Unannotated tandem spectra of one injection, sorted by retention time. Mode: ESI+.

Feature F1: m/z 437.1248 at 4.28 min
84.078 17
86.099 16
101.069 16
110.073 27
111.097 20
166.087 17
197.128 21
219.147 24
249.112 19
262.100 21
263.084 46
282.056 16
290.138 18
291.075 25
293.164 19
327.132 16
337.108 95
338.112 33
339.123 19
367.161 16
379.835 16
437.123 100

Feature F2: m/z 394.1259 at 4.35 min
225.099 39
229.102 34
244.094 36
251.097 53
252.105 44
256.091 34
257.098 38
258.104 47
265.098 53
274.104 81
279.097 47
281.109 44
283.109 38
286.101 61
287.110 35
288.101 56
300.099 73
302.098 53
309.105 100
323.103 40
332.105 71
339.117 34

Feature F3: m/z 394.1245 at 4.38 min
110.070 74
120.082 73
129.100 79
203.106 68
220.098 83
230.096 84
252.107 69
257.099 71
258.101 88
264.107 67
271.097 73
274.099 71
279.097 67
286.104 95
288.102 96
291.094 78
298.102 71
309.105 84
316.111 74
318.116 79
323.105 100
332.107 92

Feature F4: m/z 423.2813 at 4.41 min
129.107 15
130.066 10
136.074 8
144.077 11
149.020 19
151.087 9
181.120 9
193.095 8
193.137 8
194.079 17
211.107 12
245.132 8
249.076 8
250.157 9
271.059 8
309.182 15
313.209 9
331.215 14
405.271 35
406.277 21
421.221 8
423.281 100

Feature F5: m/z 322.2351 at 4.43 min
91.055 27
101.061 9
107.050 9
110.070 9
114.041 13
136.020 10
144.084 11
149.057 11
157.097 28
204.924 9
214.059 9
226.778 9
228.194 29
235.128 12
236.114 12
250.998 9
253.923 10
273.094 9
311.204 10
320.214 23
320.260 18
322.233 100

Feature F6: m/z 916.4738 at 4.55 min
86.097 12
144.063 6
169.133 8
197.128 17
255.098 100
256.101 14
266.150 10
280.166 48
281.168 8
340.187 12
363.201 6
368.181 85
369.184 17
451.218 36
452.218 8
534.254 31
535.258 15
633.324 11
634.325 8
716.358 8
815.424 8
816.431 6

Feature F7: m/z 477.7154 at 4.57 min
84.082 33
86.096 33
120.081 40
129.102 57
201.119 32
252.194 69
254.087 44
260.119 32
272.135 67
297.131 34
310.068 36
311.054 38
313.138 45
322.144 100
327.155 56
327.659 45
363.189 36
363.683 56
377.165 35
378.151 74
396.141 34
413.196 47

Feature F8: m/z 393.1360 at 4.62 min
110.073 5
120.098 3
130.065 3
148.083 3
175.108 3
181.120 3
210.012 3
250.154 3
262.065 3
262.155 4
263.066 4
277.991 3
279.083 3
308.954 3
311.924 3
313.154 3
313.897 3
327.163 3
331.214 3
332.930 4
391.142 3
393.135 100

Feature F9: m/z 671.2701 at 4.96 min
86.098 3
102.067 4
120.080 6
129.103 4
132.101 3
144.078 4
155.081 2
159.074 2
177.116 2
183.115 3
186.126 4
188.105 3
212.156 3
215.142 2
263.138 3
308.154 2
327.679 2
409.984 2
451.190 2
493.209 2
656.327 2
671.270 100

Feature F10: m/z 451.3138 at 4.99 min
86.094 9
120.078 11
129.101 7
136.933 8
138.055 9
154.940 7
176.995 6
191.102 7
193.096 7
217.080 7
228.981 8
278.031 7
309.176 7
310.174 7
327.210 8
371.161 7
389.174 8
397.127 6
407.179 35
415.137 6
433.304 27
451.313 100

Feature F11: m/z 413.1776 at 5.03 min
86.096 12
98.981 15
103.053 8
123.047 9
127.093 9
129.104 8
171.083 10
181.077 10
195.063 9
199.085 17
209.079 32
213.075 32
223.095 43
227.091 19
243.197 48
299.109 17
307.150 10
309.130 85
310.134 12
313.125 28
395.320 8
413.176 100

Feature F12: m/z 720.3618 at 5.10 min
155.122 24
159.096 5
167.085 24
169.137 10
183.118 100
184.120 9
190.127 4
197.134 5
221.135 7
232.148 13
266.156 28
280.173 4
296.203 33
297.209 7
322.698 13
323.199 6
363.208 4
379.243 38
380.247 7
462.281 55
463.285 12
644.389 8

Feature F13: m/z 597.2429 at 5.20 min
95.085 1
97.101 2
98.984 4
109.100 1
123.115 2
155.010 24
173.021 2
197.191 1
211.037 4
215.201 2
229.047 4
234.976 4
247.059 2
271.228 100
272.230 18
273.235 2
291.002 3
407.217 2

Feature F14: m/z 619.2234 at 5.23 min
170.060 13
173.127 16
176.992 28
195.003 16
256.960 19
269.041 19
271.226 62
272.228 13
319.058 13
320.060 12
330.993 20
349.005 48
393.972 23
413.974 14
415.970 15
423.043 12
455.986 19
475.991 21
477.988 37
540.005 100
558.016 32
619.223 36

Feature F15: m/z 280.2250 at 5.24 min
53.942 14
81.069 14
84.079 19
88.956 16
95.082 15
97.099 15
105.068 33
125.101 15
154.941 21
155.062 15
155.081 24
174.079 19
191.089 17
192.094 28
199.129 19
204.095 26
205.103 24
218.115 17
219.166 18
228.976 20
245.077 16
280.223 100

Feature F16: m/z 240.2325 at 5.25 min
52.049 5
93.068 8
94.066 5
97.066 5
97.965 5
102.926 7
107.084 7
118.921 33
121.103 5
135.114 5
136.931 100
140.926 5
154.942 53
161.961 6
172.953 60
185.073 5
190.089 5
190.959 19
192.958 11
210.968 13
215.987 6
228.978 8

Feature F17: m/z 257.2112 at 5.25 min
102.929 4
118.920 38
136.931 100
154.095 4
154.941 75
161.964 5
162.948 8
172.953 65
190.961 11
192.958 38
193.954 5
194.972 4
197.988 7
198.966 6
210.968 35
212.983 6
215.991 4
224.104 4
228.977 24
231.178 4
239.133 5
246.984 6

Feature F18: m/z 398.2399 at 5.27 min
95.087 2
97.102 1
98.986 3
109.103 7
123.119 1
124.017 1
155.014 3
165.167 2
173.026 1
183.178 2
201.189 2
226.221 18
227.224 3
257.217 100
258.220 12
259.222 1

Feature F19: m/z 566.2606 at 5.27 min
98.985 2
123.119 1
155.014 13
173.024 4
198.056 1
215.207 1
234.982 14
240.237 2
271.233 100
272.236 19
273.238 3
278.025 1
291.009 8
292.014 1
309.019 6
327.031 3
487.194 2
566.259 1

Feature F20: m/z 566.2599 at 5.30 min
95.086 2
98.986 3
123.118 2
155.013 10
173.024 6
179.181 2
197.194 2
215.205 2
216.968 2
234.983 14
240.236 3
257.219 2
271.232 100
272.236 19
291.010 9
292.233 2
309.021 5
327.031 3
351.202 2
487.194 2
563.389 4
564.387 2

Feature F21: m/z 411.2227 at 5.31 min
89.065 7
98.986 56
109.102 48
129.104 10
131.113 7
135.083 7
136.943 9
137.006 8
155.013 100
156.012 18
251.167 8
257.217 96
258.220 25
258.254 10
264.942 7
269.116 7
269.215 7
270.249 60
271.252 8
309.131 8
379.746 8
393.142 15

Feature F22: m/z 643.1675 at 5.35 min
195.036 18
196.038 2
213.043 9
214.046 1
281.060 44
282.063 6
299.069 14
300.071 1
367.085 38
368.088 8
369.089 1
385.093 21
386.094 3
453.110 23
454.113 6
471.117 16
472.120 3
539.134 13
540.138 3
557.142 11
558.143 3
643.167 100

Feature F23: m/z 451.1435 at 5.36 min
95.072 4
109.087 5
120.065 3
136.910 4
154.919 3
176.968 55
177.970 5
183.148 5
194.976 83
195.980 5
201.158 4
228.947 5
257.175 100
258.177 15
269.002 12
297.161 5
308.900 5
359.108 15
360.113 4
377.118 7
433.136 5
451.143 42

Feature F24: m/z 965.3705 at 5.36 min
120.061 2
129.038 2
147.044 2
189.055 3
194.976 2
201.103 2
226.086 2
235.075 2
257.177 6
258.179 2
271.191 2
310.085 2
331.057 4
423.296 2
424.303 2
451.144 5
473.126 2
489.060 2
507.059 11
508.063 4
853.337 2
965.371 100

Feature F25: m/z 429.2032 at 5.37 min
85.095 2
95.081 5
98.978 13
109.095 3
123.110 2
155.003 12
165.156 1
173.012 4
183.164 6
184.169 1
195.056 1
201.175 4
213.064 2
237.098 1
247.043 1
257.199 100
258.202 15
259.203 2
281.081 1
299.092 1
323.129 3
427.171 4

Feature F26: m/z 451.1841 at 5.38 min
95.082 8
109.096 4
129.047 5
176.983 47
183.165 10
194.993 71
195.054 6
195.997 6
201.176 7
211.196 8
251.011 5
257.198 100
258.202 25
269.026 15
270.922 4
281.085 4
297.190 4
359.140 16
377.150 8
378.153 4
433.177 4
451.183 58

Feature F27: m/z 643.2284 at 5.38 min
159.084 13
173.121 6
177.057 5
185.158 4
195.052 19
205.050 18
213.062 8
281.087 42
282.093 8
299.096 22
367.118 48
368.123 7
385.127 25
386.127 5
453.150 24
454.152 8
471.156 20
539.178 24
540.191 9
557.195 18
558.192 5
643.222 100

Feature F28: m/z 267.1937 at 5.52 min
102.923 5
118.920 19
136.931 100
154.942 62
158.936 5
168.918 5
170.915 18
172.952 45
174.949 6
176.948 5
179.977 7
188.925 12
190.964 14
192.958 23
208.932 6
210.968 26
214.940 7
214.966 5
228.978 14
244.953 5
246.987 6
265.140 5

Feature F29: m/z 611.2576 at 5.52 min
95.086 3
98.984 10
109.101 4
137.132 3
139.114 2
155.011 31
173.021 6
211.038 5
211.205 3
229.046 5
229.216 2
234.976 6
244.127 3
247.057 4
271.227 9
285.243 100
286.246 21
287.250 6
291.002 5
383.139 2
421.240 4
481.182 4

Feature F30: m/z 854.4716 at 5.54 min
155.009 2
198.051 1
216.062 4
240.230 6
271.226 100
272.228 15
273.231 1
351.191 8
352.193 2
394.232 21
395.234 4
412.243 58
413.245 11
414.246 2

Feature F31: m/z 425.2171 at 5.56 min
95.081 5
97.096 6
98.980 26
109.097 7
123.113 6
135.113 4
137.124 4
155.006 67
156.010 3
191.173 5
197.186 3
211.032 3
215.196 6
252.223 9
254.941 3
271.219 100
272.220 16
283.217 24
284.221 7
292.957 4
310.965 3
407.140 4

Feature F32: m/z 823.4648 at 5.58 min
142.022 1
155.008 2
198.048 2
216.058 5
240.226 6
241.228 2
271.221 100
272.224 15
273.226 2
351.184 8
352.188 2
394.225 22
395.228 5
412.236 58
413.239 11
414.240 2

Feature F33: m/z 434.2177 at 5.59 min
120.963 7
136.927 3
145.995 2
172.946 2
176.990 3
194.999 17
210.962 3
228.973 2
271.220 48
272.224 10
273.226 2
308.938 3
311.213 7
312.219 2
373.164 15
374.168 2
391.176 100
392.179 14
393.181 3
407.139 2
425.153 3
434.216 4

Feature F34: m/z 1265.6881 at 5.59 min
216.059 2
240.225 1
271.220 30
272.225 5
351.183 4
394.226 17
395.228 4
396.229 1
412.236 100
413.239 21
414.241 4
823.464 2
824.466 1

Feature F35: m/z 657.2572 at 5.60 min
195.057 15
209.074 11
213.069 5
271.221 6
281.093 31
295.108 20
299.102 11
313.118 12
367.128 21
381.143 22
385.136 7
399.155 16
453.159 15
454.170 6
467.178 16
485.188 11
553.211 20
571.222 21
572.219 4
655.257 7
655.384 12
657.256 100

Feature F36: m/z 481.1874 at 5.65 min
136.930 95
154.941 49
172.952 30
190.963 28
192.957 93
210.967 59
228.979 100
237.147 45
246.985 39
267.192 37
271.227 37
300.051 23
303.013 23
309.058 25
318.062 41
369.131 31
389.138 45
398.145 38
407.150 75
425.160 95
443.172 25
481.184 53

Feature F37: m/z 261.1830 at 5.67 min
53.070 3
66.885 3
87.948 3
109.063 3
118.921 23
123.120 3
123.998 3
131.004 4
132.999 3
136.931 100
140.920 4
154.942 50
156.936 3
163.069 3
172.952 31
177.960 4
190.963 11
192.958 14
210.967 11
228.980 32
230.990 3
246.989 8

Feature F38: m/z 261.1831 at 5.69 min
84.008 4
104.075 5
109.101 8
110.094 4
118.921 28
119.005 4
122.098 5
122.916 5
131.002 6
136.931 100
140.924 5
154.942 55
156.976 7
166.992 5
170.911 6
172.952 34
179.993 5
190.963 24
192.957 18
210.966 16
228.978 40
246.991 25

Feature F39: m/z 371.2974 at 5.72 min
81.070 5
109.106 5
112.078 100
113.082 7
126.094 13
127.091 5
129.106 10
130.090 10
145.000 4
154.086 4
172.098 26
189.128 63
190.131 5
200.205 4
200.969 6
219.978 4
228.091 5
256.080 4
282.286 5
308.947 4
312.259 5
369.306 4

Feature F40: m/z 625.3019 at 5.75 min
95.090 2
98.988 5
109.106 1
155.017 19
173.029 3
211.046 3
229.058 5
234.988 4
243.242 2
247.069 2
291.015 3
299.272 100
300.275 23
301.276 2
309.027 2
393.987 1
435.269 3
540.028 2
622.054 14
623.057 5

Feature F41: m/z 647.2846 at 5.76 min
177.001 27
195.011 39
251.041 7
256.971 31
269.050 27
274.979 8
299.271 85
300.275 14
331.011 29
332.013 4
349.021 100
350.024 12
401.223 6
423.063 8
475.260 7
493.276 20
555.232 7
571.200 4
644.726 10
645.070 10
645.401 7
647.284 79

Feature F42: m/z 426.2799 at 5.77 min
95.089 5
97.105 2
98.988 1
109.106 3
111.121 1
123.121 3
125.101 1
137.138 3
155.017 2
173.161 1
191.186 2
193.203 2
211.214 4
229.226 14
230.232 1
247.236 3
254.260 6
257.222 2
271.238 3
285.255 100
286.258 20
287.260 3

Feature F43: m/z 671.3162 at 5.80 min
209.086 10
213.081 6
227.099 7
281.112 10
285.254 7
295.127 28
299.121 8
309.143 12
313.138 9
381.167 22
385.161 6
395.184 12
399.181 17
413.195 6
467.208 12
481.224 13
485.221 7
499.235 7
567.267 12
585.274 9
669.418 15
671.316 100

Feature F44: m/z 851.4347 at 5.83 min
285.255 19
286.259 3
297.255 2
365.223 1
408.268 5
426.280 16
427.285 4
437.213 100
438.216 23
439.218 4

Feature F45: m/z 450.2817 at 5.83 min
95.090 3
97.107 3
98.988 3
120.970 10
155.016 7
177.000 5
195.012 31
229.228 3
278.258 5
285.255 71
286.258 17
287.260 3
297.255 6
307.239 4
309.258 6
325.249 11
387.208 21
388.210 5
405.219 100
406.221 34
407.223 10
448.262 5

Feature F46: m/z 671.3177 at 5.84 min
285.255 100
286.259 21
295.130 24
308.958 13
364.989 19
381.167 23
395.184 13
408.270 15
413.196 11
421.186 16
426.280 15
437.215 11
467.208 24
557.181 38
567.265 13
575.196 17
576.195 14
668.409 29
668.909 19
669.320 35
669.421 25
671.316 99

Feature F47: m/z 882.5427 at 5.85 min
155.017 2
198.060 2
216.072 5
254.258 6
285.254 100
286.257 20
287.258 2
365.223 10
366.225 1
408.266 24
409.269 6
426.278 69
427.281 15
428.282 3

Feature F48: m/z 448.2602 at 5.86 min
109.103 2
120.970 6
136.936 3
146.004 3
155.020 2
164.015 2
176.999 4
195.011 19
285.253 58
286.257 9
287.258 2
290.947 2
307.236 2
308.954 2
325.247 8
364.981 2
387.206 12
405.216 100
406.219 19
407.223 3
421.180 2
448.257 6

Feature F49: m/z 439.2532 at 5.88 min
81.072 4
95.086 6
98.985 30
109.103 9
123.119 6
135.119 5
137.002 4
137.134 5
155.013 88
173.022 5
211.040 5
229.054 4
229.221 5
266.253 5
267.254 5
271.230 14
285.247 100
286.249 16
297.247 24
298.250 4
303.125 4
437.201 41

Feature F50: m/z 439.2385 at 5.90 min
95.083 11
96.086 3
97.101 5
98.982 29
109.099 10
111.115 4
136.997 8
137.128 5
155.008 80
156.012 3
211.033 4
211.201 7
229.046 3
229.211 7
271.222 17
285.238 100
285.291 4
286.241 23
297.237 14
298.237 4
421.221 4
437.187 16

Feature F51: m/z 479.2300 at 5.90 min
95.085 3
109.100 5
123.113 3
176.990 43
195.000 83
196.003 3
229.214 5
251.025 3
269.034 15
270.033 3
285.238 100
286.241 19
308.944 4
309.239 3
325.230 6
326.233 2
364.964 6
387.182 18
405.195 9
461.219 8
477.325 3
479.230 59

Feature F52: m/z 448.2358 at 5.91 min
109.099 3
120.964 9
136.057 2
145.997 3
154.938 2
176.989 4
192.955 4
195.000 23
270.924 2
285.237 67
286.240 12
307.222 2
308.942 4
311.251 6
325.228 9
364.964 3
387.184 18
388.188 3
405.195 100
406.198 25
407.197 3
448.233 6

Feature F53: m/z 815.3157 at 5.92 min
115.084 4
195.060 3
281.095 16
299.106 4
357.304 8
367.131 15
368.135 2
385.141 5
453.166 16
454.167 3
471.175 8
539.199 9
540.202 3
557.209 5
558.216 2
625.234 9
626.239 2
643.246 5
711.271 5
729.282 4
730.284 3
815.315 100

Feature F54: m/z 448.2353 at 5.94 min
107.085 5
109.099 7
120.965 11
121.098 7
164.004 6
176.989 4
195.000 36
211.200 5
229.211 5
285.237 70
286.241 15
307.233 5
311.251 23
387.187 20
388.187 6
405.193 100
406.197 25
407.206 5
408.195 4
439.174 5
445.273 4
448.230 10

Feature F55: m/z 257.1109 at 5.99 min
105.030 9
118.919 44
130.068 11
136.931 67
144.090 9
154.941 100
161.019 9
172.956 46
179.074 10
180.951 10
188.982 10
190.965 11
192.955 17
197.134 10
201.102 28
210.966 13
215.991 16
216.039 11
228.986 17
242.149 9
245.046 13
246.991 10

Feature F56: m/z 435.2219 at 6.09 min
85.031 11
98.980 21
136.924 14
136.991 17
154.999 36
155.136 12
156.013 13
173.012 17
189.075 16
211.021 11
226.174 12
236.077 11
246.997 16
262.017 61
268.245 21
285.229 16
297.224 16
299.238 100
301.698 11
320.133 12
338.247 15
417.246 11

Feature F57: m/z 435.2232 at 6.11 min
61.015 5
84.073 5
97.093 9
109.093 5
118.075 6
124.006 5
136.923 8
136.991 8
149.066 6
154.932 5
154.999 7
172.942 7
216.051 8
247.005 8
247.033 5
262.018 14
266.242 5
268.246 11
299.240 100
300.249 7
420.298 5
435.228 5

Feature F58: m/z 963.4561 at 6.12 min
176.981 4
194.991 14
299.239 5
300.243 2
339.230 1
401.181 4
475.213 2
493.223 100
494.225 23
495.227 4

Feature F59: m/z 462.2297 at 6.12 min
120.958 8
136.922 3
145.988 3
176.981 5
194.991 16
228.964 2
290.918 2
299.239 46
300.242 13
308.927 3
339.229 6
340.231 2
364.945 2
401.179 14
402.183 3
419.190 100
420.193 21
421.193 3
435.154 4
436.153 2
453.165 2
462.229 6

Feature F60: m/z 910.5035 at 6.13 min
155.004 2
198.045 2
216.055 5
268.253 5
299.247 100
300.249 17
301.251 2
379.208 8
380.212 1
422.249 23
423.251 5
440.260 58
441.262 13
442.264 2

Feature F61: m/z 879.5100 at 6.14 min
155.004 2
198.044 2
216.055 5
268.253 5
299.247 100
300.249 19
301.251 2
379.208 9
380.212 2
422.249 28
423.252 6
440.260 80
441.262 18
442.264 3

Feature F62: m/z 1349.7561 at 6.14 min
216.054 2
268.252 1
299.246 23
300.249 4
379.208 2
422.249 14
423.252 3
440.261 100
441.262 22
442.265 3
879.507 2
880.512 1

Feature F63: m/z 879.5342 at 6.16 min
155.008 2
198.049 2
216.061 5
268.260 7
269.263 1
299.255 100
300.257 16
301.260 2
379.219 8
380.221 2
422.260 21
423.263 6
440.271 77
441.274 14
442.276 3

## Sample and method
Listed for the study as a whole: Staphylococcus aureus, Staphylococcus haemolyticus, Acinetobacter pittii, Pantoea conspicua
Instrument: maXis
Method: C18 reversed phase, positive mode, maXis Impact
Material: bacterial isolate extract
Extract: 50% methanol
Project: Metabolome vs Metagenome Project
